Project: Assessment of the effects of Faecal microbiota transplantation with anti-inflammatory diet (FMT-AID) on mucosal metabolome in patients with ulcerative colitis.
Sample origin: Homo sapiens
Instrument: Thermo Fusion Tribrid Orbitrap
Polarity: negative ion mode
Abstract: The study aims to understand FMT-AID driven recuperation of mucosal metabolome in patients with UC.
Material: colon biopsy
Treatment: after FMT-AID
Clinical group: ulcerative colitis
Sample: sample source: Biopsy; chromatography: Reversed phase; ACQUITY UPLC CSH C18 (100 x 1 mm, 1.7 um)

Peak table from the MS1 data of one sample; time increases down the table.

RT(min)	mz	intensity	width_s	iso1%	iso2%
6.44	178.9490	2.7e4	322	-	-
6.44	246.8866	2.5e4	226	-	-
6.44	90.9951	1.2e4	30	-	-
6.44	327.8594	7.8e3	80	-	-
6.44	323.0288	7.7e3	37	-	-
6.44	369.8611	7.2e3	35	-	-
6.44	208.9346	6.5e3	34	-	-
6.47	191.0350	4.9e4	9	-	-
6.47	228.9603	1.7e4	135	-	-
6.47	189.1132	1.4e4	7	-	-
6.47	279.0237	1.2e4	34	-	-
6.47	112.9877	1.1e4	28	-	-
6.47	286.9699	1.0e4	122	-	-
6.47	132.8677	9.6e3	34	-	-
6.47	452.9230	8.7e3	30	-	-
6.47	390.8745	7.4e3	34	-	-
6.47	306.9193	7.3e3	16	-	-
6.47	252.9036	7.0e3	51	-	-
6.47	195.0663	6.7e3	34	-	-
6.47	246.9366	5.9e3	11	-	-
6.50	304.9141	5.0e4	245	-	-
6.50	318.1461	4.0e4	11	-	-
6.50	902.4390	1.7e4	12	-	-
6.50	262.0334	1.6e4	37	-	-
6.50	176.9603	1.6e4	250	-	-
6.50	211.9181	1.0e4	146	-	-
6.53	175.9594	3.8e4	332	-	-
6.53	209.0667	3.5e4	114	-	-
6.53	227.0133	3.0e4	11	-	-
6.53	239.0563	2.0e4	9	-	-
6.53	325.8624	1.7e4	124	-	-
6.53	497.2733	1.4e4	11	-	-
6.53	161.0818	1.3e4	35	-	-
6.53	168.0302	8.9e3	57	-	-
6.53	172.9579	7.5e3	69	-	-
6.53	202.9609	7.3e3	30	-	-
6.53	163.9413	6.1e3	28	-	-
6.53	224.9993	6.1e3	20	-	-
6.56	198.0408	6.3e3	11	-	-
6.59	421.0131	4.6e4	7	-	-
6.59	438.0033	2.9e4	7	-	-
6.59	253.9188	7.2e3	46	-	-
6.59	132.0123	5.9e3	18	-	-
6.61	348.1334	4.3e4	9	-	-
6.61	91.0130	3.5e4	7	-	-
6.61	375.1523	3.0e4	9	-	-
6.61	380.1441	2.4e4	7	-	-
6.61	334.1387	1.9e4	9	-	-
6.61	412.0820	1.7e4	9	-	-
6.61	458.0778	1.4e4	105	-	-
6.61	210.0408	1.3e4	78	-	-
6.61	588.0752	9.1e3	46	-	-
6.61	111.0450	6.8e3	16	-	-
6.64	769.8603	3.7e4	11	68	-
6.64	672.7735	3.0e4	9	46	-
6.64	431.2335	2.1e4	12	-	-
6.64	504.2499	1.9e4	9	-	-
6.64	316.5319	1.5e4	142	-	-
6.64	150.0559	1.5e4	48	-	-
6.64	543.2787	1.3e4	7	-	-
6.64	233.1031	1.0e4	16	-	-
6.64	216.0878	7.9e3	28	-	-
6.64	225.0170	7.1e3	75	-	-
6.64	218.9635	6.7e3	41	-	-
6.67	669.7653	2.9e4	7	-	-
6.67	72.3101	2.4e4	7	-	-
6.67	402.1343	1.9e4	12	-	-
6.67	261.1246	1.5e4	41	-	-
6.67	604.2300	1.4e4	12	-	-
6.67	471.2099	1.2e4	7	-	-
6.67	444.2466	1.1e4	11	-	-
6.67	90.9968	1.0e4	16	-	-
6.67	502.1182	9.0e3	48	-	-
6.67	237.0617	8.9e3	176	-	-
6.67	484.2418	7.7e3	7	-	-
6.67	426.0223	7.1e3	21	-	-
6.67	91.0991	6.8e3	21	-	-
6.70	669.4675	4.1e4	12	35	-
6.70	438.5667	2.3e4	94	-	-
6.70	829.8818	2.0e4	7	-	-
6.70	289.1408	1.6e4	9	-	-
6.70	141.0556	1.2e4	329	-	-
6.70	330.9209	1.1e4	142	-	-
6.70	112.9719	7.9e3	14	-	-
6.70	116.9142	7.1e3	12	-	-
6.70	166.0590	5.9e3	27	-	-
6.73	90.9939	4.5e4	16	-	-
6.73	91.0135	4.3e4	9	-	-
6.73	387.2251	2.4e4	11	-	-
6.73	256.0804	2.1e4	9	-	-
6.73	458.1063	2.0e4	11	-	-
6.73	342.1673	1.8e4	12	-	-
6.73	222.9502	1.0e4	16	-	-
6.73	150.9828	8.5e3	94	-	-
6.73	401.2045	7.2e3	12	-	-
6.73	144.0301	5.9e3	18	-	-
6.76	332.1254	4.6e4	7	-	-
6.76	181.0483	3.9e4	12	-	-
6.76	249.0358	1.5e4	7	-	-
6.76	411.2253	1.1e4	20	-	-
